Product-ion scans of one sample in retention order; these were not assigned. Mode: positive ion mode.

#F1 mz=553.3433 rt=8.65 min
95.082 135
107.050 104
107.075 117
167.046 91
184.888 112
214.968 99
231.132 99
247.247 114
255.012 94
277.176 112
289.155 135
323.220 125
385.160 151
401.796 107
412.446 122
430.324 122
441.214 281
442.225 239
443.239 96
462.475 109
469.410 117
496.836 172
497.279 999
498.278 320
498.950 127
499.280 143
500.311 101
510.365 94
519.823 104
550.494 117
550.619 364
551.316 112
551.362 166
551.413 96
551.625 263
551.667 143

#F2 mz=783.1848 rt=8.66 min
115.074 301
122.097 787
123.094 274
124.086 356
182.189 267
193.927 301
226.937 301
268.993 240
282.052 349
283.032 253
314.163 280
342.229 329
419.243 308
495.285 342
523.993 294
551.709 287
571.542 246
577.290 315
585.670 253
588.153 383
612.417 246
642.447 267
645.386 329
662.415 308
663.425 561
663.461 308
687.701 370
699.469 274
699.653 253
760.138 287
779.523 438
780.493 253
780.722 301
781.186 999
781.534 445
783.189 712

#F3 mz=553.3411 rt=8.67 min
92.056 59
95.020 81
107.968 56
111.042 59
154.969 62
170.033 60
184.888 60
197.902 59
200.149 60
237.138 62
245.233 73
253.055 63
366.933 62
441.212 289
441.268 60
442.217 60
443.226 62
482.300 57
483.411 60
488.254 87
493.970 73
496.078 64
496.956 64
497.276 999
497.344 57
498.146 80
498.277 311
503.799 62
517.313 62
535.160 57
538.480 59
539.441 74
550.630 160
551.349 118
551.436 84
551.641 80

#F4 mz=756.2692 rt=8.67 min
107.968 76
111.028 62
147.065 92
166.124 67
171.146 60
173.013 66
176.084 66
221.082 69
221.104 110
222.085 66
262.124 65
274.142 62
281.052 66
298.981 221
299.060 109
341.019 80
416.034 67
429.078 69
456.426 80
498.275 67
525.375 73
548.325 77
549.043 73
556.831 72
574.410 65
601.502 79
605.154 72
605.737 66
661.781 69
752.255 70
753.011 69
753.275 305
753.531 79
754.270 355
754.504 62
756.267 999

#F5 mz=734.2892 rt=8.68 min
106.997 377
122.100 461
123.098 346
135.110 415
150.136 584
157.057 438
161.144 415
196.082 369
198.941 438
200.151 377
200.943 384
226.953 622
234.181 384
264.912 377
273.991 822
275.001 860
275.990 999
277.004 561
278.018 407
340.943 599
345.205 369
383.346 346
394.980 353
398.679 361
427.307 346
470.070 346
473.043 577
488.654 415
612.422 361
632.192 423
639.228 553
641.226 692
641.575 361
643.222 446
643.235 407
731.156 369

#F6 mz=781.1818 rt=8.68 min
121.081 168
122.098 339
129.987 160
150.051 164
151.038 216
159.099 201
223.059 157
242.148 198
248.147 153
266.989 186
267.995 149
281.044 198
283.053 320
287.017 168
297.088 198
300.063 246
331.162 183
356.073 216
357.067 362
358.070 168
359.024 317
360.038 224
362.027 168
373.104 168
389.249 164
429.074 157
448.109 157
498.310 175
577.042 171
677.505 186
683.122 160
720.469 175
741.520 149
778.727 268
779.530 209
781.185 999

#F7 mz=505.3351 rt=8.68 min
143.086 190
151.072 194
161.122 143
176.814 99
217.191 135
233.073 174
240.173 135
252.872 103
261.094 87
272.185 107
276.001 147
293.207 119
317.322 163
320.343 186
342.246 147
385.375 127
415.423 135
423.100 163
429.272 135
439.230 166
457.298 143
467.329 131
481.321 103
502.369 119
502.455 123
503.160 159
503.254 91
503.303 119
503.350 194
503.397 135
503.430 238
505.336 999

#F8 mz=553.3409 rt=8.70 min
93.070 208
109.059 193
122.095 251
127.031 241
138.162 212
158.057 222
203.249 227
223.059 217
226.005 179
234.034 183
239.085 212
270.274 208
274.129 251
286.033 227
296.327 208
297.884 222
298.350 405
308.328 188
333.273 212
352.222 203
441.222 439
442.229 183
456.384 236
494.537 285
497.276 999
498.285 652
510.378 338
520.714 222
527.311 208
532.249 227
550.619 517
551.120 212
551.362 362
551.375 352
551.387 357
551.612 208

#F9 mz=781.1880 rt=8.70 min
81.080 191
117.096 217
122.096 296
149.043 176
151.055 180
184.891 172
199.119 180
200.227 187
207.037 172
223.063 404
224.062 183
240.046 172
242.089 172
277.992 172
280.176 202
281.054 191
284.047 191
285.011 251
286.336 172
291.224 183
299.061 187
300.063 187
301.081 183
356.076 292
357.068 479
386.231 225
436.972 210
495.245 191
602.552 198
702.446 213
744.857 180
777.888 198
779.010 198
779.405 195
779.512 217
781.190 999

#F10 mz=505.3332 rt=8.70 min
121.103 209
123.116 146
163.141 205
171.065 205
192.044 213
196.991 134
200.143 167
240.188 163
258.146 213
270.075 142
284.282 159
291.230 130
303.156 150
306.203 259
359.204 134
371.165 167
389.273 217
391.183 176
404.218 150
415.414 159
435.210 134
435.937 146
441.686 159
443.218 155
444.355 134
445.354 205
453.442 155
461.372 138
465.305 155
481.312 188
497.196 134
499.275 222
502.407 201
503.394 159
503.468 171
505.337 999

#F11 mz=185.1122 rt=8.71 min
91.056 223
98.959 295
114.956 295
118.971 93
123.100 388
128.054 230
128.072 108
130.057 194
132.076 316
132.153 93
143.064 266
143.081 208
144.082 244
146.099 410
152.047 194
155.060 999
156.071 316
158.097 151
168.078 345
169.069 288
170.082 237
171.084 316
171.104 266
173.083 345
181.073 302

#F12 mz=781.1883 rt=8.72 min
115.082 112
122.097 195
122.122 119
136.111 116
145.969 106
158.974 114
166.918 114
223.071 104
225.049 125
227.033 140
243.066 106
243.935 119
267.000 188
277.170 125
281.046 220
282.056 167
283.045 169
283.960 129
285.008 150
297.082 184
301.059 186
302.061 150
335.964 116
341.014 135
355.073 300
356.071 258
357.061 224
359.022 199
359.069 167
431.089 106
522.669 110
693.999 116
765.780 135
778.183 125
779.277 114
781.189 999

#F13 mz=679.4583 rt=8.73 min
115.078 138
163.116 123
213.006 181
220.211 166
234.973 152
237.197 138
330.033 148
383.148 134
387.218 145
399.160 141
419.220 145
447.301 127
452.282 138
467.803 163
481.269 152
511.279 130
515.359 138
537.428 174
541.403 170
547.207 138
551.369 145
597.949 134
599.498 141
621.398 170
624.385 159
665.437 192
666.392 134
676.190 159
676.402 156
676.455 134
677.460 362
677.547 127
677.790 159
677.935 268
679.457 999

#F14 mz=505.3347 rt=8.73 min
128.954 114
143.050 108
189.041 114
221.229 119
224.124 98
227.171 137
243.115 126
271.208 111
284.202 147
284.235 90
286.262 90
293.988 93
299.867 111
302.177 95
325.130 108
327.309 93
329.148 85
337.926 101
387.191 98
387.245 93
403.334 95
430.890 103
436.294 93
455.479 88
458.172 98
465.310 98
466.298 90
466.379 119
467.317 95
487.384 83
502.420 152
502.920 103
503.285 147
503.389 95
503.460 111
505.334 999

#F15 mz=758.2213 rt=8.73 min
94.070 331
129.996 296
147.064 496
149.048 572
167.060 579
209.019 324
221.084 489
223.065 324
239.099 999
246.113 365
281.055 572
282.075 296
283.049 344
283.169 310
285.025 558
299.061 978
300.280 324
303.191 289
312.680 365
326.982 351
341.010 530
346.973 558
351.715 296
359.031 317
359.752 317
361.031 372
364.269 441
389.242 455
415.036 358
416.044 358
467.803 358
537.369 586
664.929 351
735.841 310
754.530 489
756.166 310

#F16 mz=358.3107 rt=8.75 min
119.086 92
146.101 97
174.093 69
174.125 99
185.127 82
198.124 55
213.145 94
226.116 117
227.154 52
230.152 87
231.142 77
244.173 59
245.181 134
269.176 94
272.204 99
313.201 104
324.133 114
326.255 104
328.263 161
331.278 30
339.332 82
342.275 347
343.149 124
343.280 164
344.289 94
348.103 52
356.046 74
356.155 77
356.223 92
358.311 999

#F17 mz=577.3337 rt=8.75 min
109.097 230
118.984 215
124.089 210
138.174 200
140.937 230
144.941 210
152.961 215
168.941 676
170.941 195
172.939 282
185.129 205
188.952 251
194.959 200
196.945 241
198.943 205
204.085 225
222.948 343
224.949 241
240.958 999
241.962 230
242.956 256
243.963 190
271.162 215
282.282 394
294.169 220
409.150 789
419.241 215
455.309 190
489.310 200
532.842 230
535.266 205
574.427 215
575.305 195
575.388 466
575.431 369
577.331 589

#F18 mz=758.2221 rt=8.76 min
49.038 514
107.966 495
147.066 772
149.049 969
167.048 594
207.034 574
213.122 584
221.082 752
222.084 643
240.105 742
261.164 475
268.966 524
281.049 623
282.044 712
283.049 534
299.059 861
301.061 791
319.129 762
326.958 544
341.016 811
344.971 999
355.068 841
357.069 485
359.021 594
360.029 554
403.282 504
405.259 514
415.034 663
621.419 682
664.482 554
717.598 485
723.952 495
728.559 475
755.476 564
756.480 682
756.587 524

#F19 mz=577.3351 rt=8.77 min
122.091 244
124.982 239
125.988 189
137.130 209
149.133 214
150.122 189
157.944 214
168.941 398
170.912 194
176.917 199
178.950 214
186.952 259
187.073 239
188.944 204
192.182 189
193.199 199
203.170 253
222.953 428
240.958 944
241.968 224
242.957 999
253.150 234
294.162 189
409.143 557
410.940 283
411.133 308
448.244 199
509.363 263
513.341 199
527.434 199
537.395 219
573.833 229
575.413 204
575.525 209
577.332 393
577.344 626

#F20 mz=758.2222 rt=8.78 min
147.065 602
149.051 397
150.044 193
162.862 251
207.030 312
224.059 204
225.043 266
227.042 204
239.096 208
258.124 212
266.996 251
272.188 247
281.050 459
282.057 401
286.005 285
299.059 999
300.067 625
317.120 197
326.958 332
327.953 270
341.017 463
343.017 401
344.676 193
344.978 305
346.178 189
357.068 204
359.025 332
375.291 193
429.086 312
475.002 228
537.402 266
626.400 197
647.461 255
713.488 224
735.462 255
755.585 193

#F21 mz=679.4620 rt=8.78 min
118.100 71
148.061 117
171.141 83
175.124 96
181.055 104
183.177 81
187.068 75
223.062 69
239.057 123
248.115 75
265.194 75
331.111 79
341.091 96
400.138 92
406.225 108
418.357 102
437.242 75
439.195 108
463.238 71
484.199 73
491.311 79
495.280 96
511.243 104
516.376 71
557.512 92
568.316 73
579.315 79
595.508 73
613.516 75
631.466 73
657.170 81
676.474 100
676.512 94
677.437 238
677.929 79
679.457 999

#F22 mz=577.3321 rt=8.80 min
62.968 181
122.100 146
125.133 142
145.083 246
148.114 219
152.946 223
155.088 200
161.142 177
168.939 280
170.935 192
222.950 192
233.195 154
235.043 146
236.115 161
236.155 211
240.959 573
242.955 999
251.172 196
308.244 169
313.131 161
379.998 169
385.176 154
395.339 196
409.144 949
410.135 296
411.136 350
413.789 177
505.305 165
519.320 173
540.430 150
573.499 154
574.394 150
575.377 415
575.466 158
575.517 173
577.328 165

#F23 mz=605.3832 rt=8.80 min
121.068 124
129.989 132
132.082 152
146.108 144
147.067 160
162.129 200
168.175 208
182.157 132
195.095 152
218.201 184
227.092 136
238.117 176
259.154 152
281.226 132
305.315 172
330.192 184
389.276 180
420.439 156
424.276 176
427.257 212
430.270 240
462.321 132
500.761 192
511.228 144
517.782 124
537.391 999
538.391 671
539.414 340
539.450 164
544.509 132
563.311 128
601.448 168
602.476 152
602.546 260
603.414 256

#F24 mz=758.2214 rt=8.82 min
109.051 279
147.066 730
149.045 467
207.055 269
221.084 548
225.046 426
239.089 563
240.096 249
260.203 238
265.019 355
266.303 249
266.999 461
281.053 999
282.048 320
286.012 360
299.062 629
300.056 538
326.968 238
341.020 609
342.019 385
344.966 421
345.175 269
359.022 512
400.985 365
415.039 852
416.044 269
425.277 350
537.275 254
537.396 279
714.456 294
727.544 330
739.965 289
743.993 243
754.847 264
755.597 284
756.176 390

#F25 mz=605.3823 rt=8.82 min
88.011 252
108.076 217
123.118 227
130.166 166
180.974 182
208.130 237
273.714 172
283.199 166
284.997 166
321.141 172
342.312 207
368.291 177
441.443 192
452.167 242
459.386 212
469.328 172
476.834 192
485.228 237
488.320 207
502.353 187
515.418 182
518.363 166
530.927 227
537.391 822
538.362 177
538.404 999
539.409 429
540.402 192
541.555 172
551.340 182
563.431 308
589.515 166
590.414 192
602.391 166
603.403 459
603.552 177

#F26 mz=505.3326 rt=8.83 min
109.105 259
152.902 182
154.051 288
159.082 306
160.075 282
171.120 229
187.152 188
196.106 194
213.098 276
253.261 300
254.246 276
256.292 170
260.248 223
268.191 176
270.048 188
292.339 200
293.139 194
337.783 282
338.343 194
390.145 241
430.287 200
455.449 253
461.312 176
461.350 264
463.353 259
465.326 200
467.432 241
480.252 288
485.334 364
495.812 264
502.384 212
503.267 206
503.299 229
503.335 241
503.419 300
505.334 999

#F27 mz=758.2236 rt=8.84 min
105.013 206
135.075 178
147.066 510
149.045 492
151.044 192
167.056 251
168.059 192
207.027 594
221.081 262
222.106 185
225.041 286
227.045 321
241.095 210
268.997 430
281.051 517
282.047 259
283.054 290
299.062 999
301.063 241
326.968 286
341.018 398
342.011 238
346.978 269
355.064 251
359.023 426
379.747 203
415.036 377
416.030 370
425.273 217
432.102 189
538.379 185
541.334 182
609.741 199
700.823 206
736.721 189
756.516 384

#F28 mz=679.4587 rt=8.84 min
129.989 132
149.099 147
205.087 162
211.128 132
378.150 165
387.234 198
409.119 132
412.257 129
495.276 136
512.274 158
518.015 231
588.550 140
594.363 129
597.925 180
602.401 154
603.432 143
608.430 136
625.749 162
634.071 206
636.514 129
641.928 180
644.326 125
648.916 143
657.436 165
660.584 132
660.625 125
664.431 147
676.112 151
676.330 125
676.397 147
676.480 162
677.343 136
677.356 158
677.429 312
677.779 187
679.456 999

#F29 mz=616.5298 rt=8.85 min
107.143 85
117.090 84
121.066 70
121.103 76
125.071 88
133.097 72
161.098 445
162.104 85
168.937 93
175.108 72
186.947 117
197.939 70
203.106 127
217.161 151
219.179 90
222.944 181
231.175 93
233.040 76
240.959 999
241.964 130
242.958 325
261.049 79
362.426 72
396.429 70
404.270 92
409.143 148
410.153 111
411.157 81
414.381 70
447.297 73
529.441 93
577.333 413
578.326 131
579.333 183
612.905 73
614.587 73

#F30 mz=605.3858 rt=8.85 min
149.131 280
161.137 231
207.872 323
219.179 207
239.175 219
262.156 219
283.032 366
283.263 219
286.950 323
355.206 268
357.212 219
362.308 262
364.323 225
384.743 250
400.167 280
412.342 195
417.393 268
420.330 201
441.448 280
461.787 341
476.287 238
511.139 238
514.420 268
523.374 225
537.394 999
538.398 920
539.404 347
540.383 274
555.493 244
563.322 207
563.435 201
602.587 219
603.348 262
603.398 639

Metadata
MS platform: maXis
This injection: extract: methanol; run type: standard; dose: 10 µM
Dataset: NIH Pharmacologically Active Library
